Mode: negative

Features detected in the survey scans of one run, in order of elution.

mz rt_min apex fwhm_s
407.268 14.17 6.1e0 4
104.924 14.17 4.3e0 4
765.554 14.18 4.1e0 4
174.863 14.19 2.0e1 4
113.928 14.19 1.3e1 4
197.811 14.19 1.0e1 4
741.447 14.20 2.1e1 5
200.850 14.20 2.0e1 5
134.859 14.20 6.2e0 4
172.831 14.21 2.7e1 11
208.818 14.21 1.2e1 6
683.457 14.21 1.0e1 2
128.929 14.22 6.4e0 5
155.869 14.22 6.1e0 7
485.284 14.23 3.3e1 3
113.922 14.23 1.6e1 5
789.179 14.23 7.1e0 3
308.755 14.23 6.6e0 5
321.214 14.23 5.1e0 5
145.924 14.24 5.1e0 5
713.169 14.25 1.6e1 4
174.865 14.25 1.2e1 4
137.008 14.26 2.7e1 14
136.892 14.26 2.2e1 9
326.174 14.27 8.1e0 5
102.943 14.28 6.2e0 4
411.252 14.29 9.0e0 4
125.923 14.31 2.7e1 5
159.866 14.31 1.0e1 6
125.929 14.32 2.2e1 6
705.441 14.32 8.4e0 4
118.927 14.34 1.6e1 5
308.747 14.34 8.1e0 3
926.224 14.34 4.8e0 4
126.925 14.34 4.1e0 9
114.934 14.35 2.2e1 26
685.464 14.35 5.1e0 4
200.857 14.36 2.3e1 6
164.844 14.37 7.1e0 6
189.858 14.38 7.5e0 6
112.985 14.38 2.0e1 7
168.836 14.39 1.6e1 5
742.469 14.39 1.1e1 4
125.926 14.40 2.5e1 8
321.210 14.41 6.1e0 7
174.865 14.42 2.3e1 7
353.207 14.43 1.2e1 7
485.277 14.43 3.1e1 11
197.807 14.43 1.2e1 4
113.922 14.44 1.7e1 6
713.173 14.44 1.1e1 6
161.867 14.46 1.2e1 4
184.862 14.47 1.2e1 5
201.858 14.47 7.1e0 7
199.853 14.48 3.5e1 8
485.269 14.48 2.6e1 5
102.935 14.49 2.1e1 4
118.921 14.49 1.4e1 4
339.186 14.49 1.0e1 3
421.235 14.49 1.4e1 5
183.857 14.49 6.1e0 4
146.919 14.50 9.1e0 6
162.840 14.51 9.1e0 5
142.934 14.51 6.1e0 4
815.486 14.53 1.7e1 5
200.856 14.54 2.2e1 3
112.986 14.54 1.7e1 5
234.820 14.54 9.1e0 4
117.924 14.54 3.4e1 7
102.933 14.54 2.1e1 3
114.932 14.54 1.4e1 5
199.853 14.55 3.1e1 5
341.718 14.55 6.1e0 4
707.458 14.56 2.3e1 4
683.464 14.56 1.3e1 8
637.151 14.56 6.1e0 5
170.834 14.57 2.4e1 20
137.005 14.57 2.0e1 4
112.981 14.58 1.5e1 8
655.412 14.60 3.0e1 9
683.450 14.60 1.3e1 6
655.398 14.61 3.0e1 5
184.856 14.61 1.1e1 5
118.929 14.62 1.2e1 6
164.835 14.62 7.1e0 3
199.848 14.63 3.4e1 7
137.010 14.63 2.5e1 5
326.181 14.64 1.7e1 8
168.836 14.64 1.6e1 4
161.865 14.64 1.1e1 7
128.928 14.64 9.1e0 5
592.641 14.64 3.1e0 5
293.176 14.65 1.6e1 4
216.848 14.66 1.8e1 8
114.935 14.66 1.6e1 6
113.920 14.67 1.1e1 4
465.339 14.67 8.1e0 5
136.891 14.68 2.7e1 12
421.214 14.68 1.7e1 6
145.921 14.68 7.1e0 6
713.179 14.70 1.4e1 5
443.295 14.70 6.6e0 4
199.853 14.71 3.6e1 6
144.918 14.71 2.6e1 10
118.900 14.71 1.4e1 6
409.238 14.72 2.9e1 3
339.199 14.72 8.1e0 4
831.484 14.73 1.0e1 2
174.864 14.74 1.8e1 3
200.852 14.75 2.9e1 3
681.444 14.75 9.2e0 6
741.452 14.76 2.4e1 6
183.857 14.76 5.7e0 5
815.485 14.76 1.7e1 6
159.875 14.76 8.5e0 2
127.872 14.76 5.1e0 5
406.262 14.77 1.5e1 6
486.278 14.77 1.2e1 8
172.874 14.77 7.1e0 5
710.469 14.77 5.6e0 4
815.464 14.78 1.7e1 7
176.856 14.78 1.1e1 7
168.835 14.80 1.5e1 6
321.210 14.80 9.1e0 3
118.896 14.80 7.1e0 3
112.981 14.81 1.9e1 8
142.941 14.81 9.1e0 7
709.466 14.82 1.6e1 8
113.921 14.83 1.8e1 7
397.224 14.83 1.1e1 4
213.860 14.83 7.1e0 4
485.277 14.84 3.1e1 10
465.314 14.84 8.1e0 4
170.836 14.85 2.4e1 3
113.928 14.85 1.6e1 3
141.924 14.85 9.1e0 4
123.899 14.85 9.1e0 7
659.602 14.85 5.1e0 3
236.819 14.86 8.1e0 6
114.940 14.87 1.8e1 4
421.222 14.87 1.9e1 5
118.928 14.87 1.5e1 8
174.863 14.88 3.1e1 6
216.850 14.89 1.8e1 5
201.849 14.89 1.6e1 3
168.835 14.89 1.5e1 6
162.835 14.90 1.1e1 4
494.107 14.91 6.1e0 5
144.918 14.92 3.5e1 12
174.857 14.92 2.0e1 3
135.895 14.92 1.3e1 3
925.231 14.92 1.2e1 4
457.789 14.93 9.1e0 4
101.930 14.95 2.9e1 10
216.853 14.95 2.6e1 12
713.175 14.95 2.1e1 4
276.780 14.95 1.4e1 5
782.426 14.97 5.1e0 4
684.470 14.98 1.3e1 6
210.823 14.98 1.1e1 4
707.476 14.99 2.6e1 3
176.851 15.00 1.6e1 5
216.850 15.03 3.2e1 4
174.861 15.03 3.1e1 10
102.929 15.03 1.7e1 3
118.898 15.03 9.2e0 4
299.781 15.04 9.1e0 3
118.925 15.06 2.3e1 11
831.453 15.07 9.5e0 4
144.918 15.10 3.5e1 5
308.744 15.10 1.5e1 3
217.855 15.10 1.3e1 4
431.174 15.10 7.1e0 6
374.713 15.11 1.3e1 6
274.786 15.12 2.4e1 6
197.857 15.12 1.8e1 5
465.297 15.12 1.8e1 4
741.472 15.13 3.4e1 4
406.277 15.13 2.2e1 7
290.776 15.13 1.2e1 4
275.787 15.13 1.2e1 7
214.861 15.13 6.1e0 4
290.782 15.14 1.6e1 5
201.852 15.14 2.4e1 5
308.747 15.14 2.2e1 3
293.179 15.16 3.3e1 5
709.482 15.16 2.3e1 5
815.475 15.16 1.9e1 7
184.855 15.16 1.5e1 5
135.894 15.16 1.1e1 7
531.120 15.16 9.1e0 3
234.818 15.17 1.8e1 4
198.857 15.17 1.2e1 7
443.282 15.18 1.1e1 4
123.899 15.18 1.0e1 3
406.261 15.19 2.8e1 6
272.789 15.20 3.1e1 12
183.852 15.20 1.6e1 3
485.276 15.20 3.4e1 13
127.925 15.20 1.3e1 2
